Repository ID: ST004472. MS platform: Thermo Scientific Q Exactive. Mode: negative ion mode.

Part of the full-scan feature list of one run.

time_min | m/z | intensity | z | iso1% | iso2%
10.52 | 188.036 | 1.1e5 | - | - | -
10.52 | 319.077 | 1.0e5 | - | - | -
10.52 | 324.006 | 5.2e4 | - | - | -
10.52 | 246.021 | 4.1e4 | - | - | -
10.55 | 144.030 | 7.7e4 | - | - | -
10.55 | 207.999 | 6.5e4 | - | - | -
10.57 | 290.055 | 1.1e5 | - | - | -
10.57 | 180.926 | 5.1e4 | - | - | -
10.59 | 204.970 | 6.3e4 | - | - | -
10.62 | 181.009 | 1.5e5 | - | - | -
10.64 | 130.041 | 2.9e5 | - | - | -
10.64 | 294.000 | 4.0e4 | - | - | -
10.66 | 233.021 | 1.7e5 | - | - | -
10.69 | 147.987 | 1.3e5 | - | - | -
10.69 | 123.989 | 9.7e4 | - | - | -
10.69 | 135.895 | 5.5e4 | - | - | -
10.69 | 232.026 | 5.4e4 | - | - | -
10.71 | 332.145 | 3.8e5 | - | - | -
10.71 | 130.134 | 3.5e5 | - | - | -
10.71 | 206.002 | 1.9e5 | - | - | -
10.74 | 73.029 | 4.0e5 | 1 | 4 | -
10.74 | 270.039 | 6.7e4 | - | - | -
10.76 | 136.891 | 1.6e5 | - | - | -
10.76 | 77.015 | 1.2e5 | - | - | -
10.86 | 176.093 | 4.2e4 | - | - | -
10.91 | 246.981 | 4.9e4 | - | - | -
10.91 | 346.025 | 4.2e4 | - | - | -
10.96 | 77.015 | 1.1e5 | - | - | -
10.98 | 141.070 | 1.0e5 | - | - | -
10.98 | 217.105 | 4.7e4 | - | - | -
11.03 | 143.991 | 1.3e5 | - | - | -
11.03 | 77.015 | 1.0e5 | - | - | -
11.05 | 240.964 | 4.5e4 | - | - | -
11.08 | 219.977 | 3.9e4 | - | - | -
11.10 | 140.963 | 1.1e5 | - | - | -
11.15 | 256.996 | 1.2e5 | - | - | -
11.23 | 260.007 | 4.6e4 | - | - | -
11.25 | 179.989 | 3.0e5 | - | - | -
11.25 | 216.901 | 6.2e4 | - | - | -
11.27 | 105.989 | 4.4e5 | - | - | -
